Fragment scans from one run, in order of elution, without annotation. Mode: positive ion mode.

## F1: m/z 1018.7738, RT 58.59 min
1000.687 ... 100, 933.891 ... 26, 882.684 ... 23, 984.316 ... 18, 1001.570 ... 17, 953.780 ... 17, 723.028 ... 15, 990.188 ... 14, 886.800 ... 14, 720.591 ... 13, 670.530 ... 12, 665.420 ... 11, 834.534 ... 11, 625.500 ... 11, 934.700 ... 11, 747.874 ... 11, 718.933 ... 10, 283.288 ... 10, 921.066 ... 9, 456.331 ... 9, 857.013 ... 9, 894.850 ... 9

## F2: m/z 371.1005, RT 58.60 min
285.009 ... 100, 355.070 ... 20, 91.057 ... 16, 268.978 ... 8, 111.044 ... 6, 129.054 ... 5, 299.063 ... 5, 266.998 ... 4, 281.050 ... 4, 101.060 ... 3, 149.044 ... 2, 339.039 ... 2

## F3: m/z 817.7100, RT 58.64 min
184.010 ... 100, 799.757 ... 19, 184.997 ... 19, 798.731 ... 9, 186.004 ... 5

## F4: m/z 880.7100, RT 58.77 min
184.029 ... 100, 739.715 ... 33, 863.672 ... 9, 821.746 ... 7, 798.780 ... 6, 185.038 ... 6, 793.598 ... 5, 862.768 ... 4, 592.616 ... 4, 579.616 ... 4, 607.638 ... 3, 697.826 ... 3, 621.521 ... 2

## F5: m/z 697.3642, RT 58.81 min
323.311 ... 100, 679.830 ... 71, 680.453 ... 66, 311.274 ... 27, 339.953 ... 25, 641.560 ... 20, 678.778 ... 19, 573.495 ... 17, 305.314 ... 16, 599.603 ... 16, 312.296 ... 10, 411.480 ... 5, 640.887 ... 4, 682.368 ... 4, 425.519 ... 3, 615.233 ... 3, 433.003 ... 2, 577.603 ... 2, 544.169 ... 2, 638.544 ... 2, 229.154 ... 2, 358.431 ... 2

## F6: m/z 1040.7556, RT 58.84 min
1040.755 ... 100, 878.703 ... 22, 879.710 ... 2

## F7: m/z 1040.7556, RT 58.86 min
878.780 ... 100, 879.794 ... 67

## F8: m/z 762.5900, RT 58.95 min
184.008 ... 100, 577.573 ... 41, 185.020 ... 23, 186.030 ... 8, 621.601 ... 3, 378.260 ... 2

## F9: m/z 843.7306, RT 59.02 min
184.023 ... 100, 825.769 ... 14, 702.710 ... 13, 783.775 ... 9, 184.888 ... 4, 505.330 ... 3, 784.677 ... 3

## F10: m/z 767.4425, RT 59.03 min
393.393 ... 100, 375.403 ... 35, 750.301 ... 32, 626.568 ... 30, 184.008 ... 28, 707.566 ... 14, 339.980 ... 14, 625.620 ... 7, 708.609 ... 7, 642.711 ... 4, 185.053 ... 2

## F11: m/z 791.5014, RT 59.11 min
435.443 ... 100, 606.596 ... 74, 417.439 ... 48, 184.000 ... 29, 321.930 ... 18, 774.510 ... 15, 605.603 ... 10, 650.593 ... 6, 184.976 ... 5, 773.778 ... 4, 649.530 ... 4, 731.535 ... 4, 747.603 ... 2

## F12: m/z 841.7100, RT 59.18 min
184.073 ... 100, 657.634 ... 76, 658.637 ... 44, 146.981 ... 35, 781.626 ... 26, 782.630 ... 18, 656.631 ... 11, 635.650 ... 6, 636.656 ... 3, 185.077 ... 3, 147.985 ... 2

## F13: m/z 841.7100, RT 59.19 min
781.722 ... 100, 782.697 ... 52, 184.039 ... 13, 780.800 ... 8, 656.648 ... 7, 823.791 ... 4, 657.683 ... 4, 783.691 ... 3

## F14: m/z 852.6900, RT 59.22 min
711.686 ... 100, 184.027 ... 15, 792.684 ... 7, 793.665 ... 6, 579.587 ... 3

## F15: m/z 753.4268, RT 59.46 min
379.382 ... 100, 392.302 ... 46, 361.335 ... 45, 393.299 ... 30, 736.478 ... 26, 735.784 ... 22, 340.004 ... 17, 362.284 ... 10, 734.574 ... 7, 697.603 ... 7, 364.296 ... 7, 612.662 ... 4, 709.676 ... 4, 365.268 ... 3, 389.315 ... 3, 628.688 ... 3, 696.648 ... 3, 390.260 ... 3, 391.665 ... 2, 710.628 ... 2

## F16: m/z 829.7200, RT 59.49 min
183.999 ... 100, 688.688 ... 23, 811.742 ... 16, 184.930 ... 5, 687.709 ... 2

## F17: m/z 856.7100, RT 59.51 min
184.024 ... 100, 796.650 ... 24, 797.669 ... 16, 715.725 ... 13, 184.997 ... 6, 714.716 ... 5, 838.746 ... 4, 769.543 ... 4, 694.753 ... 3, 592.609 ... 2

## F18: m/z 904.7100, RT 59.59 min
184.019 ... 100, 845.745 ... 13, 605.608 ... 11, 768.654 ... 8, 887.835 ... 7, 594.540 ... 7, 721.786 ... 5, 603.589 ... 5, 817.708 ... 4, 763.631 ... 3, 604.680 ... 3, 631.704 ... 2, 592.758 ... 2, 185.005 ... 2, 844.862 ... 2

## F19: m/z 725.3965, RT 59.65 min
351.334 ... 100, 364.248 ... 97, 666.523 ... 84, 365.246 ... 81, 707.665 ... 47, 708.430 ... 43, 362.259 ... 35, 361.244 ... 31, 333.348 ... 28, 340.039 ... 17, 627.656 ... 14, 682.558 ... 11, 669.614 ... 11, 439.423 ... 11, 601.631 ... 9, 681.558 ... 8, 706.582 ... 6, 661.773 ... 3, 267.311 ... 3, 660.697 ... 3, 589.378 ... 3, 717.173 ... 3

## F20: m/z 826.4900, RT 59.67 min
452.487 ... 100, 809.529 ... 99, 627.609 ... 38, 451.479 ... 27, 808.850 ... 21, 766.671 ... 14, 183.999 ... 10, 767.647 ... 9, 685.672 ... 4, 645.710 ... 4, 810.283 ... 4, 664.757 ... 3, 641.740 ... 2, 552.585 ... 2

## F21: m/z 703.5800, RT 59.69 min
184.039 ... 100, 685.682 ... 18, 364.276 ... 14, 365.275 ... 12, 339.355 ... 4, 340.299 ... 2, 184.933 ... 2, 686.688 ... 2

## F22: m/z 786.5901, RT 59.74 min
392.289 ... 100, 184.012 ... 65, 448.336 ... 52, 395.332 ... 33, 768.661 ... 24, 420.310 ... 20, 474.364 ... 13, 339.257 ... 11, 364.243 ... 7, 367.308 ... 5, 390.275 ... 4, 645.646 ... 3, 423.364 ... 3, 294.263 ... 3

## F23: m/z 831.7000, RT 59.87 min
184.016 ... 100, 184.978 ... 12, 669.697 ... 4, 813.868 ... 3, 690.692 ... 3, 812.987 ... 2

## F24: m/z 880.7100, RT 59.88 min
880.710 ... 100, 184.073 ... 38

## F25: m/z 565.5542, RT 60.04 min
309.259 ... 100, 253.225 ... 42, 297.241 ... 33, 291.285 ... 32, 169.133 ... 24, 183.139 ... 21, 197.170 ... 19, 155.093 ... 16, 239.211 ... 14, 141.099 ... 14, 127.092 ... 14, 113.098 ... 11, 281.311 ... 10, 211.149 ... 9, 257.231 ... 7, 547.522 ... 7, 548.409 ... 6, 137.070 ... 4, 123.052 ... 4, 221.148 ... 4, 299.352 ... 3, 341.287 ... 3

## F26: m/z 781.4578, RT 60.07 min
407.422 ... 100, 389.418 ... 41, 764.469 ... 22, 340.010 ... 13, 656.693 ... 9, 657.709 ... 5, 763.779 ... 4

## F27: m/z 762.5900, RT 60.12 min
184.025 ... 100, 185.022 ... 22, 577.552 ... 21, 186.018 ... 8, 621.663 ... 3

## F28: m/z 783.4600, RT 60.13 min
184.073 ... 100, 146.982 ... 29, 600.501 ... 15, 185.077 ... 12, 599.501 ... 10, 95.086 ... 5, 578.513 ... 4, 247.229 ... 4, 335.066 ... 4, 594.390 ... 3, 373.281 ... 3, 457.790 ... 3, 769.643 ... 3, 448.208 ... 3, 749.395 ... 3, 274.988 ... 3, 90.071 ... 3

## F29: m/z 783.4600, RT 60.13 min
723.522 ... 100, 407.397 ... 88, 409.431 ... 73, 408.446 ... 54, 724.556 ... 52, 184.009 ... 37, 766.463 ... 35, 389.402 ... 34, 391.402 ... 29, 390.422 ... 22, 599.560 ... 19, 765.634 ... 16, 339.977 ... 14, 341.989 ... 12, 600.597 ... 9, 658.655 ... 6, 340.983 ... 6, 739.676 ... 4, 184.997 ... 3, 642.747 ... 3, 764.585 ... 3, 509.535 ... 3

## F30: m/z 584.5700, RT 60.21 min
299.313 ... 100, 312.297 ... 98, 298.310 ... 64, 313.300 ... 53, 300.316 ... 47, 311.294 ... 39, 244.170 ... 13, 544.178 ... 3, 368.712 ... 3, 470.415 ... 3, 200.838 ... 3, 427.967 ... 3, 132.879 ... 3, 229.216 ... 3, 121.162 ... 3, 185.150 ... 3, 137.996 ... 3, 291.877 ... 2

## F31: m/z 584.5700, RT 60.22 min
299.289 ... 100, 312.266 ... 85, 311.315 ... 60, 298.273 ... 53, 313.266 ... 47, 300.354 ... 39, 567.553 ... 23, 566.495 ... 16, 244.199 ... 7, 548.717 ... 5, 314.318 ... 4, 272.210 ... 3, 528.540 ... 2, 524.133 ... 2, 283.293 ... 2

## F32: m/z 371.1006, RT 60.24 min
285.009 ... 100, 355.069 ... 37, 91.057 ... 12, 268.978 ... 9, 129.054 ... 7, 299.062 ... 6, 111.044 ... 5, 266.999 ... 3, 149.045 ... 3, 101.059 ... 2, 339.045 ... 2

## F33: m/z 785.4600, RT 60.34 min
184.009 ... 100, 409.422 ... 57, 725.577 ... 49, 408.439 ... 33, 391.411 ... 26, 768.457 ... 25, 390.400 ... 16, 767.673 ... 14, 407.404 ... 14, 726.578 ... 13, 410.443 ... 12, 184.949 ... 11, 411.427 ... 10, 341.999 ... 8, 601.629 ... 7, 392.336 ... 6, 389.381 ... 6, 724.578 ... 6, 600.562 ... 6, 393.433 ... 5, 343.008 ... 5, 741.654 ... 5

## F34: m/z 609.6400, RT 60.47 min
268.300 ... 100, 591.626 ... 68, 269.303 ... 65, 340.357 ... 30, 341.360 ... 28, 286.310 ... 16, 287.314 ... 11, 590.623 ... 10, 97.101 ... 4, 111.117 ... 3

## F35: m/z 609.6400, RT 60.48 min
591.675 ... 100, 268.275 ... 26, 590.711 ... 22, 269.285 ... 16, 286.276 ... 6, 287.281 ... 4, 340.357 ... 4, 341.340 ... 3

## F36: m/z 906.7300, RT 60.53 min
184.027 ... 100, 765.762 ... 17, 185.009 ... 8, 620.608 ... 7, 723.799 ... 7, 847.849 ... 6, 889.735 ... 6, 429.203 ... 5, 646.530 ... 5, 607.643 ... 4, 888.797 ... 4, 847.034 ... 4, 770.750 ... 4, 624.781 ... 3, 824.799 ... 3, 821.645 ... 3, 594.716 ... 3, 605.622 ... 2, 648.664 ... 2, 341.185 ... 2

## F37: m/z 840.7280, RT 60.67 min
184.073 ... 100, 657.633 ... 65, 656.630 ... 40, 292.299 ... 35, 293.303 ... 30, 781.626 ... 29, 146.981 ... 28, 780.622 ... 18, 655.557 ... 7, 236.029 ... 7, 280.298 ... 7, 635.648 ... 6, 660.655 ... 6, 294.306 ... 6, 775.543 ... 6, 207.999 ... 6, 678.676 ... 5, 185.077 ... 4, 281.304 ... 4, 264.269 ... 3, 310.310 ... 3, 763.539 ... 3

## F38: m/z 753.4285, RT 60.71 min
393.302 ... 100, 392.290 ... 99, 379.369 ... 89, 361.296 ... 53, 735.714 ... 46, 362.266 ... 31, 736.505 ... 29, 364.254 ... 16, 339.967 ... 15, 612.647 ... 12, 365.290 ... 12, 709.539 ... 11, 696.601 ... 9, 697.661 ... 8, 734.699 ... 8, 390.368 ... 7, 389.300 ... 6, 629.661 ... 5, 710.507 ... 5, 628.652 ... 5, 693.603 ... 4, 694.671 ... 2

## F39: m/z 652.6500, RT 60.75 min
634.667 ... 100, 633.683 ... 18, 385.373 ... 11, 635.582 ... 8, 384.430 ... 7, 341.296 ... 6, 285.252 ... 4, 284.236 ... 4, 386.420 ... 3, 266.275 ... 2, 267.275 ... 2, 342.332 ... 2, 597.487 ... 2, 616.751 ... 2

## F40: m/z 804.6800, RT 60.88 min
184.038 ... 100, 663.700 ... 28, 605.606 ... 25, 184.914 ... 6, 745.568 ... 5, 619.626 ... 5, 420.351 ... 4, 371.063 ... 4, 786.719 ... 3

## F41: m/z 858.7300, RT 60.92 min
184.026 ... 100, 696.750 ... 68, 185.020 ... 17, 717.791 ... 3, 186.048 ... 3, 593.508 ... 2, 673.657 ... 2

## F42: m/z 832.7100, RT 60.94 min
184.009 ... 100, 691.698 ... 92, 184.993 ... 19, 690.727 ... 13, 689.688 ... 6, 186.011 ... 3, 773.567 ... 2

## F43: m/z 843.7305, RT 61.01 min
184.026 ... 100, 825.782 ... 31, 505.233 ... 10, 719.725 ... 9, 459.278 ... 5, 658.792 ... 3, 184.965 ... 3, 843.724 ... 3, 783.674 ... 3, 784.650 ... 3, 702.684 ... 3, 720.706 ... 3, 826.703 ... 2, 680.823 ... 2, 824.891 ... 2

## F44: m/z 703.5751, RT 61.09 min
184.030 ... 100, 685.626 ... 22, 364.250 ... 13, 365.253 ... 12, 340.357 ... 4, 339.284 ... 3

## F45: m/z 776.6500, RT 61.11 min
184.001 ... 100, 392.272 ... 46, 591.580 ... 37, 385.250 ... 18, 758.565 ... 11, 390.270 ... 10, 635.640 ... 8, 184.963 ... 6, 577.523 ... 6, 387.265 ... 4, 733.671 ... 3, 759.649 ... 3, 652.636 ... 2

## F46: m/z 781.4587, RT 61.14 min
407.405 ... 100, 389.424 ... 39, 764.602 ... 26, 340.022 ... 15, 763.888 ... 8, 656.754 ... 3, 721.593 ... 2

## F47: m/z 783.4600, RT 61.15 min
723.554 ... 100, 724.578 ... 86, 184.024 ... 31, 409.492 ... 24, 766.489 ... 19, 599.568 ... 18, 408.420 ... 16, 391.483 ... 14, 600.679 ... 11, 390.482 ... 8, 185.042 ... 5, 765.399 ... 5, 642.770 ... 5, 342.041 ... 4, 510.536 ... 4, 340.144 ... 4, 538.623 ... 3, 740.741 ... 3, 739.837 ... 3, 602.701 ... 3, 509.496 ... 3, 341.053 ... 3

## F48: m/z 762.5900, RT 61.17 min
184.030 ... 100, 185.008 ... 24, 577.567 ... 14, 621.674 ... 9, 186.023 ... 7

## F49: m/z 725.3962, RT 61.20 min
364.266 ... 100, 666.517 ... 94, 365.256 ... 80, 351.354 ... 80, 707.773 ... 44, 708.571 ... 35, 361.244 ... 24, 362.267 ... 24, 333.334 ... 18, 339.932 ... 18, 627.694 ... 12, 682.585 ... 10, 706.732 ... 9, 601.636 ... 8, 669.558 ... 4, 589.574 ... 3, 714.439 ... 2, 681.570 ... 2, 542.568 ... 2, 667.166 ... 2

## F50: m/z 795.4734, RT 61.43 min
421.429 ... 100, 184.029 ... 81, 403.433 ... 42, 735.608 ... 26, 654.609 ... 22, 670.666 ... 15, 778.559 ... 15, 339.990 ... 15, 736.563 ... 13, 777.898 ... 13, 648.765 ... 11, 523.600 ... 10, 614.645 ... 9, 184.990 ... 8, 671.699 ... 6, 524.548 ... 5, 264.300 ... 5, 738.701 ... 5, 653.670 ... 5, 521.486 ... 4, 615.774 ... 4, 457.262 ... 4

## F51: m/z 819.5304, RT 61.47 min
463.446 ... 100, 184.021 ... 64, 445.488 ... 61, 321.959 ... 12, 185.002 ... 12, 802.603 ... 10, 695.671 ... 8, 801.843 ... 7, 800.777 ... 7, 634.727 ... 7, 673.756 ... 6, 759.588 ... 5, 678.742 ... 5, 760.636 ... 3, 547.552 ... 2, 464.245 ... 2

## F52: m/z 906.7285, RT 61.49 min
184.051 ... 100, 594.592 ... 14, 847.728 ... 11, 770.601 ... 7, 723.811 ... 7, 283.126 ... 7, 646.697 ... 7, 765.780 ... 6, 888.913 ... 5, 819.645 ... 3, 605.626 ... 3, 846.631 ... 3, 607.761 ... 3, 821.672 ... 3, 606.784 ... 2, 624.630 ... 2

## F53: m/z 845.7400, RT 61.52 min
183.997 ... 100, 827.772 ... 28, 184.980 ... 24, 826.817 ... 14, 660.690 ... 10, 704.768 ... 7, 186.007 ... 7, 683.844 ... 6, 507.309 ... 5, 720.797 ... 4, 828.628 ... 3, 721.755 ... 3, 786.698 ... 3, 683.043 ... 3, 690.642 ... 3, 719.612 ... 3, 459.316 ... 2, 585.521 ... 2, 731.618 ... 2, 787.719 ... 2, 785.773 ... 2

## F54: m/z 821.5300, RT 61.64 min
184.009 ... 100, 465.474 ... 97, 463.434 ... 95, 464.471 ... 68, 445.474 ... 51, 447.504 ... 47, 550.545 ... 45, 549.547 ... 42, 804.599 ... 36, 803.716 ... 28, 696.742 ... 23, 322.001 ... 15, 761.641 ... 14, 185.002 ... 14, 674.718 ... 14, 324.020 ... 14, 762.717 ... 12, 521.508 ... 12, 802.773 ... 12, 649.636 ... 11, 483.246 ... 9, 523.577 ... 9

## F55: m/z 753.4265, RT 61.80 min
379.356 ... 100, 392.295 ... 97, 393.281 ... 86, 361.311 ... 60, 697.613 ... 56, 735.712 ... 48, 736.461 ... 28, 362.271 ... 25, 340.062 ... 17, 364.249 ... 15, 612.638 ... 13, 365.313 ... 11, 390.304 ... 10, 709.593 ... 9, 734.676 ... 9, 710.636 ... 8, 696.595 ... 7, 389.367 ... 6, 641.543 ... 6, 693.617 ... 4, 482.445 ... 4, 379.994 ... 4

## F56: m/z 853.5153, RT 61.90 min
184.073 ... 100, 479.482 ... 22, 146.982 ... 22, 793.606 ... 10, 164.008 ... 8, 647.632 ... 6, 120.966 ... 6, 185.077 ... 6, 670.646 ... 5, 669.615 ... 5, 794.616 ... 5, 648.637 ... 4, 97.101 ... 4, 711.621 ... 4, 712.630 ... 4, 689.647 ... 3, 690.641 ... 3, 109.102 ... 2, 95.086 ... 2, 292.297 ... 2

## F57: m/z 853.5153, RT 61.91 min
479.495 ... 100, 836.454 ... 77, 793.663 ... 29, 794.676 ... 18, 577.568 ... 8, 578.571 ... 8, 579.531 ... 5, 580.530 ... 4, 480.198 ... 3, 712.684 ... 3, 809.667 ... 3, 711.676 ... 3, 553.514 ... 3, 837.104 ... 2, 183.999 ... 2

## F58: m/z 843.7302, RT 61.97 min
184.015 ... 100, 703.701 ... 49, 826.786 ... 26, 825.780 ... 12, 185.003 ... 11, 659.631 ... 8, 682.743 ... 6

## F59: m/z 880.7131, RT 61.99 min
184.025 ... 100, 739.726 ... 19, 821.694 ... 15, 820.749 ... 11, 579.577 ... 9, 863.673 ... 5, 605.557 ... 5, 607.582 ... 5, 594.500 ... 5, 793.643 ... 4, 862.761 ... 4, 604.601 ... 4, 580.519 ... 3, 581.611 ... 2, 185.021 ... 2

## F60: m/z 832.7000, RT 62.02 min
184.018 ... 100, 691.721 ... 32, 185.018 ... 21, 773.575 ... 5, 186.010 ... 4, 745.620 ... 3, 561.606 ... 3, 706.618 ... 3, 690.728 ... 3, 814.722 ... 3, 689.832 ... 2

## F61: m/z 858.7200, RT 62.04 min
184.024 ... 100, 696.734 ... 33, 841.778 ... 23, 185.009 ... 18, 561.556 ... 14, 282.989 ... 13, 673.601 ... 7, 771.567 ... 6, 611.626 ... 6, 840.956 ... 5, 599.630 ... 5, 717.722 ... 5, 799.665 ... 5, 185.977 ... 4, 577.641 ... 4, 601.656 ... 3, 281.164 ... 3, 263.198 ... 2, 674.719 ... 2

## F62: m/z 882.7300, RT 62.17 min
184.038 ... 100, 741.770 ... 27, 622.631 ... 25, 197.055 ... 25, 865.853 ... 17, 823.781 ... 16, 795.645 ... 12, 864.674 ... 11, 185.025 ... 10, 283.024 ... 6, 681.769 ... 6, 286.987 ... 6, 699.783 ... 4, 847.497 ... 4, 600.601 ... 4, 621.600 ... 4, 237.208 ... 4, 623.550 ... 3, 305.981 ... 3, 796.671 ... 3, 599.643 ... 3, 594.594 ... 2

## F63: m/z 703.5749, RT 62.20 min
184.032 ... 100, 685.611 ... 20, 364.237 ... 12, 365.240 ... 8, 340.293 ... 3, 339.258 ... 3

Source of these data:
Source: Homo sapiens
MS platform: LTQ Orbitrap Velos
Preparation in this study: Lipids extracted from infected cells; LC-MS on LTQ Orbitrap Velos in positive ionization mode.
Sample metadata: material: cells; treatment: mock infection; strain: 2B4; method: lipidomics, positive ionization, LTQ Orbitrap Velos; dose: MOI 5; time: 60 h post-infection
Dataset: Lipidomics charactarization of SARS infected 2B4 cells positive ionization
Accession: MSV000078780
